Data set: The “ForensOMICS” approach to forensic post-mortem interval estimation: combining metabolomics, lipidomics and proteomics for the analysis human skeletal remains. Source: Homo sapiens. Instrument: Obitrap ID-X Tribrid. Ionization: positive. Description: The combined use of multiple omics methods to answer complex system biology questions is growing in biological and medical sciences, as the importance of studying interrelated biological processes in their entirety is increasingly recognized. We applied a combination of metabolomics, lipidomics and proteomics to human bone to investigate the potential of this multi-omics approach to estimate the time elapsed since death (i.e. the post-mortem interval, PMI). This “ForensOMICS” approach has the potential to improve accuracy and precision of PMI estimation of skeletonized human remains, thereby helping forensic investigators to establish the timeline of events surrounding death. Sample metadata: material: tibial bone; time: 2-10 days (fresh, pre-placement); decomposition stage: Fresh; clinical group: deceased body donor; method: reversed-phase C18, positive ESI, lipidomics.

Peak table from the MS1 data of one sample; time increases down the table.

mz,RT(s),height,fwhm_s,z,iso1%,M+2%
528.407,583,9.9e5,19,-,-,-
981.853,583,6.9e5,9,-,-,-
584.438,583,6.4e5,32,-,-,-
864.729,584,3.2e6,10,1,59,-
891.749,584,2.6e6,11,-,-,-
651.457,584,1.0e6,17,-,-,-
1018.866,584,9.8e5,11,-,-,-
1034.859,584,8.4e5,29,-,-,-
567.028,584,6.6e5,13,-,-,-
996.842,584,6.5e5,8,-,-,-
968.811,585,3.6e6,18,1,51,-
816.641,585,3.2e6,20,-,-,-
892.759,585,2.9e6,12,1,58,-
918.776,585,2.7e6,13,1,56,-
1140.820,585,2.6e6,6,-,-,-
1096.794,585,2.6e6,6,-,-,-
899.771,585,2.5e6,15,1,44,-
841.692,585,2.3e6,16,1,73,-
844.703,585,2.3e6,12,-,-,-
920.689,585,2.1e6,5,-,-,-
1000.816,585,2.0e6,41,-,-,-
872.738,585,1.8e6,15,-,-,-
945.653,585,1.8e6,4,-,-,-
873.751,585,1.7e6,16,-,-,-
684.563,585,1.5e6,6,-,-,-
1002.831,585,1.2e6,28,1,71,-
758.667,585,9.9e5,4,-,-,-
1082.806,585,9.6e5,8,-,-,-
789.617,585,9.5e5,14,-,-,-
628.500,585,8.2e5,20,-,-,-
1050.854,585,7.4e5,22,-,-,-
666.133,585,7.2e5,5,-,-,-
820.014,585,6.8e5,13,-,-,-
664.461,585,6.6e5,17,-,-,-
564.360,585,6.5e5,10,-,-,-
979.761,585,6.3e5,7,-,-,-
912.766,585,3.8e6,14,1,69,-
838.712,585,2.9e6,10,-,-,-
836.697,585,2.4e6,11,-,-,-
885.735,585,1.3e6,4,-,-,-
1024.837,585,6.7e5,12,-,-,-
804.672,586,1.4e6,6,1,57,-
724.625,586,7.1e5,3,-,-,-
901.713,586,7.0e5,7,-,-,-
815.636,586,1.2e6,6,-,-,-
563.739,586,9.6e5,13,-,-,-
943.721,586,9.1e5,5,-,-,-
534.388,586,8.1e5,20,-,-,-
605.552,586,8.0e5,5,-,-,-
1018.822,587,7.1e5,10,1,80,-
524.710,587,9.8e5,18,-,-,-
666.604,587,9.1e5,5,1,48,-
597.752,587,8.7e5,25,-,-,-
640.589,588,3.4e6,5,1,41,-
969.737,588,6.9e5,6,-,-,-
980.847,589,1.3e6,12,-,-,-
519.378,589,9.3e5,43,-,-,-
995.833,589,8.2e5,15,-,-,-
768.670,589,7.3e5,6,-,-,-
830.721,589,7.2e5,3,-,-,-
815.677,590,1.5e6,7,1,61,-
884.736,590,2.8e6,15,-,-,-
698.609,590,2.6e6,6,1,55,-
726.641,590,2.1e6,5,-,-,-
916.762,590,2.0e6,11,-,-,-
863.674,590,8.4e5,14,-,-,-
837.659,590,7.7e5,8,1,54,-
859.722,591,3.7e6,13,-,-,-
813.700,591,1.3e6,5,-,-,-
612.762,591,7.4e5,10,-,-,-
817.717,591,1.7e6,5,1,60,-
469.362,591,7.3e5,11,-,-,-
944.796,591,7.1e5,5,-,-,-
369.353,591,6.9e5,13,-,-,-
917.765,592,1.3e6,11,-,-,-
883.777,592,1.3e6,16,-,-,-
607.765,592,9.2e5,17,-,-,-
965.784,592,3.1e6,13,-,-,-
904.696,592,2.8e6,10,1,57,-
1008.742,592,2.8e6,8,-,-,-
1013.800,592,2.2e6,11,-,-,-
727.644,592,1.1e6,5,-,-,-
636.781,592,1.0e6,50,-,-,-
776.574,592,8.1e5,10,-,-,-
651.457,592,8.1e5,9,-,-,-
612.505,592,7.1e5,24,-,-,-
1038.883,592,6.8e5,8,-,-,-
989.679,592,6.6e5,9,-,-,-
814.703,592,6.2e5,6,-,-,-
632.633,593,2.8e6,5,1,42,-
1052.768,593,2.6e6,8,-,-,-
1081.803,593,2.4e6,10,-,-,-
670.612,593,2.4e6,4,1,57,-
1125.829,593,2.3e6,9,-,-,-
910.751,593,1.6e6,6,-,-,-
592.420,593,1.4e6,27,-,-,-
578.414,593,8.3e5,11,-,-,-
483.880,593,7.2e5,8,-,-,-
666.133,593,6.6e5,6,-,-,-
857.685,593,2.4e6,15,-,-,-
1006.827,593,6.6e5,4,-,-,-
954.776,594,3.0e6,10,-,-,-
931.637,594,7.9e5,9,-,-,-
952.763,594,6.8e5,16,-,-,-
906.260,594,2.7e6,5,1,91,84
875.755,594,7.2e5,8,-,-,-
554.395,594,7.0e5,11,-,-,-
820.704,595,2.5e6,6,1,55,-
728.590,595,1.8e6,8,-,-,-
705.014,595,1.6e6,7,-,-,-
967.666,595,1.0e6,7,-,-,-
757.037,595,1.0e6,6,-,-,-
549.063,595,8.8e5,17,-,-,-
564.360,595,6.9e5,15,-,-,-
645.498,595,6.5e5,9,-,-,-
606.619,596,3.9e6,4,1,40,-
964.715,596,2.4e6,9,-,-,-
600.469,596,2.3e6,7,1,27,-
749.040,596,1.8e6,8,-,-,-
885.739,596,1.5e6,5,-,-,-
1141.824,596,1.4e6,9,-,-,-
797.499,596,1.3e6,6,-,-,-
731.460,596,1.2e6,14,-,-,-
881.118,596,8.9e5,6,-,-,-
452.396,596,8.6e5,15,-,-,-
910.258,596,8.0e5,4,-,-,-
628.500,596,7.9e5,8,-,-,-
540.412,596,6.8e5,33,-,-,-
1036.773,596,3.8e6,8,-,-,-
860.668,596,3.1e6,8,-,-,-
987.784,596,2.9e6,14,-,-,-
1036.876,596,2.2e6,11,1,73,-
1096.794,596,2.2e6,8,1,63,-
924.142,596,2.2e6,4,-,-,-
1184.847,596,2.1e6,8,1,67,-
920.689,596,2.0e6,8,-,-,-
876.663,596,1.9e6,9,-,-,-
829.718,596,1.8e6,4,1,52,-
832.636,596,1.6e6,8,-,-,-
874.753,596,1.6e6,12,-,-,-
709.447,596,1.5e6,3,-,-,-
793.066,596,1.5e6,14,-,-,-
848.735,596,1.4e6,11,1,67,-
902.630,596,1.4e6,7,-,-,-
682.599,596,1.2e6,6,1,50,-
844.587,596,1.2e6,3,-,-,-
859.104,596,1.0e6,19,-,-,-
980.797,596,8.3e5,6,-,-,-
1038.779,596,8.0e5,11,-,-,-
810.718,597,1.9e6,19,1,47,-
644.596,597,1.6e6,4,1,42,-
1014.803,597,1.4e6,10,1,44,-
924.643,597,1.2e6,10,-,-,-
732.548,597,1.1e6,7,-,-,-
583.077,597,1.1e6,12,-,-,-
789.614,597,7.7e5,7,-,-,-
656.532,597,9.0e5,77,-,-,-
735.024,600,1.5e6,4,-,-,-
904.866,600,1.2e6,7,1,53,-
537.677,600,8.4e5,13,-,-,-
879.613,600,3.4e6,7,1,47,-
727.027,600,2.4e6,2,-,-,-
800.561,600,2.0e6,4,-,-,-
801.698,600,1.8e6,10,-,-,-
768.672,600,1.4e6,5,1,45,-
709.618,600,1.2e6,11,-,-,-
841.525,600,8.8e5,8,-,-,-
666.132,600,7.9e5,7,3,96,-
539.719,600,7.9e5,8,-,-,-
508.327,600,7.8e5,7,-,-,-
612.428,600,7.7e5,34,-,-,-
552.353,600,6.9e5,14,-,-,-
469.394,600,6.3e5,17,-,-,-
836.590,601,3.1e6,6,-,-,-
901.626,601,3.1e6,8,2,81,-
865.597,601,2.2e6,6,2,91,-
728.590,601,1.9e6,8,-,-,-
771.052,601,1.8e6,3,-,-,-
888.112,601,1.7e6,6,-,-,-
822.718,601,1.7e6,9,1,54,-
773.619,601,1.4e6,3,-,-,-
989.678,601,1.4e6,3,2,65,-
844.588,601,1.3e6,5,-,-,-
753.974,601,1.2e6,16,2,47,-
837.092,601,1.1e6,7,-,-,-
483.410,601,1.1e6,3,-,-,-
863.538,601,9.7e5,10,2,64,-
1082.805,601,9.5e5,6,-,-,-
950.727,601,9.4e5,10,-,-,-
779.050,601,9.4e5,4,-,-,-
931.637,601,8.5e5,7,-,-,-
599.381,601,8.0e5,18,-,-,-
801.064,601,7.8e5,26,-,-,-
1098.801,601,7.3e5,5,-,-,-
749.541,601,6.3e5,14,-,-,-
1096.794,601,2.6e6,7,-,-,-
940.818,601,2.5e6,8,1,61,-
1020.881,601,2.4e6,17,-,-,-
998.808,601,2.1e6,15,-,-,-
924.141,601,2.0e6,9,-,-,-
946.154,601,1.6e6,7,-,-,-
793.567,601,8.7e5,7,-,-,-
878.644,601,8.1e5,6,-,-,-
672.527,601,7.5e5,17,-,-,-
968.670,601,7.2e5,5,-,-,-
964.825,601,6.4e5,10,-,-,-
628.500,601,6.3e5,5,-,-,-
867.705,602,2.2e6,24,-,-,-
802.701,602,9.7e5,9,-,-,-
708.615,603,1.6e6,12,-,-,-
932.139,603,1.2e6,13,-,-,-
1126.832,603,9.9e5,7,-,-,-
1012.194,603,9.0e5,4,-,-,-
888.614,603,8.4e5,29,-,-,-
823.076,603,8.0e5,13,-,-,-
954.151,603,7.7e5,5,-,-,-
987.843,603,6.5e5,9,-,-,-
995.867,603,2.6e6,17,1,38,-
643.909,603,1.0e6,3,-,-,-
690.998,603,8.6e5,53,-,-,-
491.877,604,6.3e5,21,-,-,-
971.789,605,3.2e6,17,-,-,-
997.806,605,2.7e6,14,-,-,-
986.839,605,8.0e5,16,-,-,-
1021.884,605,1.9e6,17,-,-,-
835.722,606,2.9e6,22,-,-,-
523.337,606,8.0e5,11,-,-,-
683.603,606,6.6e5,4,-,-,-
792.673,606,6.5e5,5,-,-,-
650.646,606,6.4e5,5,-,-,-
918.805,606,1.3e6,5,-,-,-
734.631,606,9.9e5,14,-,-,-
779.051,606,7.0e5,4,-,-,-
866.745,609,3.0e6,14,1,53,-
895.779,609,7.8e5,11,-,-,-
624.630,609,7.8e5,5,-,-,-
913.746,609,2.1e6,15,-,-,-
817.692,609,1.6e6,9,-,-,-
1186.852,609,7.4e5,4,-,-,-
839.675,609,7.2e5,14,-,-,-
452.360,609,7.1e5,9,-,-,-
863.538,609,7.0e5,3,-,-,-
893.720,611,2.9e6,13,1,71,-
921.794,611,2.3e6,10,-,-,-
812.698,611,1.0e6,5,-,-,-
897.715,611,9.6e5,7,-,-,-
519.378,611,1.3e6,3,-,-,-
980.850,611,8.0e5,15,-,-,-
818.694,611,7.8e5,11,-,-,-
651.457,612,8.2e5,24,-,-,-
618.619,614,2.1e6,5,1,50,-
850.750,614,1.5e6,8,-,-,-
865.690,614,1.2e6,13,1,61,-
665.798,614,9.0e5,16,-,-,-
567.028,614,6.8e5,6,-,-,-
898.719,614,6.3e5,9,-,-,-
980.279,614,3.8e6,4,1,84,68
946.808,614,2.9e6,8,1,68,-
894.772,614,2.9e6,11,-,-,-
548.394,614,2.8e6,3,-,-,-
957.794,614,2.3e6,33,-,-,-
919.735,614,2.1e6,12,-,-,-
607.431,614,2.0e6,6,-,-,-
891.705,614,2.0e6,13,-,-,-
651.122,614,1.3e6,4,-,-,-
884.782,614,1.3e6,11,-,-,-
578.415,614,1.0e6,7,-,-,-
643.909,614,1.0e6,3,-,-,-
528.407,614,9.2e5,9,-,-,-
983.809,614,8.7e5,23,-,-,-
620.634,614,7.8e5,5,-,-,-
572.934,614,7.0e5,3,-,-,-
925.143,614,6.9e5,6,-,-,-
469.362,614,6.7e5,22,-,-,-
696.614,614,6.5e5,8,-,-,-
552.687,614,6.3e5,9,-,-,-
419.317,614,6.3e5,12,-,-,-
923.730,615,8.6e5,6,-,-,-
491.877,615,7.1e5,20,-,-,-
539.385,615,7.9e5,11,3,83,-
647.460,616,1.0e6,16,-,-,-
524.710,616,9.3e5,19,-,-,-
598.087,616,8.3e5,9,-,-,-
533.719,616,1.6e6,14,-,-,-
859.701,616,1.4e6,8,-,-,-
940.795,617,3.9e6,14,1,69,-
926.801,617,2.3e6,12,1,51,29
592.421,617,1.3e6,14,-,-,-
668.985,617,1.0e6,8,-,-,-
954.831,617,7.9e5,15,-,-,-
666.133,617,6.7e5,20,-,-,-
851.754,617,6.3e5,17,-,-,-
628.465,617,6.3e5,38,-,-,-
442.339,618,7.2e5,35,-,-,-
508.661,618,6.4e5,8,-,-,-
840.757,619,6.4e5,6,-,-,-
876.766,620,2.7e6,11,1,63,-
911.808,620,2.3e6,11,-,-,-
1010.859,620,2.1e6,10,1,60,21
902.782,620,1.7e6,14,-,-,-
607.766,620,1.1e6,3,-,-,-
508.327,620,8.3e5,5,-,-,-
722.631,620,7.8e5,7,1,58,-
892.708,620,7.4e5,14,-,-,-
966.797,620,1.5e6,7,1,58,-
732.464,620,9.2e5,6,-,-,-
710.450,620,7.8e5,13,-,-,-
672.527,620,7.7e5,26,-,-,-
903.131,620,7.6e5,18,-,-,-
621.896,620,7.4e5,13,-,-,-
824.699,620,7.3e5,7,1,74,-
582.039,620,7.1e5,5,-,-,-
903.786,622,9.7e5,18,-,-,-
601.471,622,7.2e5,8,-,-,-
927.707,622,8.3e5,17,-,-,-
910.628,622,6.6e5,7,-,-,-
731.460,623,1.5e6,5,-,-,-
597.752,623,8.8e5,4,-,-,-
873.748,623,7.8e5,9,-,-,-
581.704,623,6.6e5,10,-,-,-
910.126,623,1.3e6,4,-,-,-
859.105,623,1.1e6,5,-,-,-
966.835,623,8.5e5,3,-,-,-
823.077,623,7.9e5,8,-,-,-
1186.853,623,7.4e5,17,-,-,-
979.719,623,7.0e5,12,-,-,-
984.836,623,7.0e5,8,-,-,-
537.678,624,7.5e5,20,-,-,-
753.473,625,1.6e6,18,1,37,-
713.011,625,1.2e6,11,-,-,-
698.610,625,1.0e6,4,-,-,-
932.138,625,9.4e5,28,-,-,-
363.312,625,8.5e5,28,-,-,-
584.437,625,8.0e5,17,-,-,-
1021.885,625,9.1e5,13,-,-,-
907.885,625,8.3e5,9,-,-,-
899.766,625,6.2e5,12,-,-,-
684.615,626,8.0e5,7,-,-,-
573.489,626,7.3e5,14,1,53,-
953.721,626,6.4e5,13,-,-,-
830.732,627,2.5e6,12,-,-,-
687.433,627,2.0e6,13,1,28,-
968.847,627,1.2e6,10,-,-,-
975.842,627,9.4e5,14,-,-,-
840.758,627,8.1e5,3,-,-,-
776.488,627,7.6e5,11,-,-,-
523.002,627,6.9e5,38,-,-,-
699.597,628,2.3e6,5,1,51,-
839.753,628,2.1e6,17,-,-,-
659.514,628,1.3e6,3,-,-,-
869.764,628,1.2e6,9,-,-,-
984.823,628,1.0e6,22,-,-,-
878.640,628,7.5e5,11,-,-,-
969.851,628,6.7e5,5,-,-,-
380.338,628,6.5e5,13,-,-,-
510.034,628,6.4e5,10,-,-,-
820.013,629,9.0e5,10,-,-,-
552.353,629,6.5e5,8,-,-,-
710.631,629,3.0e6,8,1,51,17
840.729,629,1.9e6,5,-,-,-
1009.745,629,1.4e6,18,-,-,-
775.486,629,1.4e6,14,-,-,-
672.628,629,1.2e6,5,-,-,-
687.935,629,1.1e6,16,-,-,-
831.736,629,7.2e5,9,-,-,-
863.537,630,9.6e5,15,-,-,-
868.760,630,1.7e6,8,-,-,-
872.776,630,8.8e5,4,-,-,-
989.859,630,7.2e5,15,-,-,-
932.648,630,6.5e5,10,-,-,-
538.012,631,9.4e5,13,-,-,-
953.649,631,7.7e5,5,2,84,-
895.781,631,2.8e6,11,1,40,-
709.446,631,1.7e6,9,2,63,-
909.624,631,1.2e6,7,1,60,-
946.655,631,9.5e5,5,-,-,-
841.732,631,9.5e5,6,1,50,-
1022.894,631,6.3e5,11,-,-,-
992.746,632,3.7e6,17,-,-,-
994.865,632,3.2e6,13,1,74,25
367.337,632,2.9e6,5,1,37,-
1008.741,632,2.7e6,10,-,-,-
858.603,632,2.6e6,17,-,-,-
964.715,632,2.4e6,9,-,-,-
1096.794,632,2.3e6,17,-,-,-
1184.846,632,2.1e6,11,1,66,-
923.639,632,2.0e6,3,1,53,-
887.611,632,1.6e6,10,2,98,-
775.988,632,1.4e6,6,-,-,-
819.512,632,1.3e6,14,-,-,-
527.436,632,1.3e6,4,-,-,-
753.974,632,1.3e6,8,-,-,-
731.962,632,1.3e6,17,-,-,-
647.577,632,1.3e6,5,1,47,-
968.167,632,1.2e6,10,-,-,-
988.854,632,1.1e6,11,-,-,-
867.747,632,1.1e6,7,-,-,-
999.823,632,1.1e6,15,1,64,-
873.775,632,1.0e6,5,-,-,-
994.752,632,9.9e5,5,-,-,-
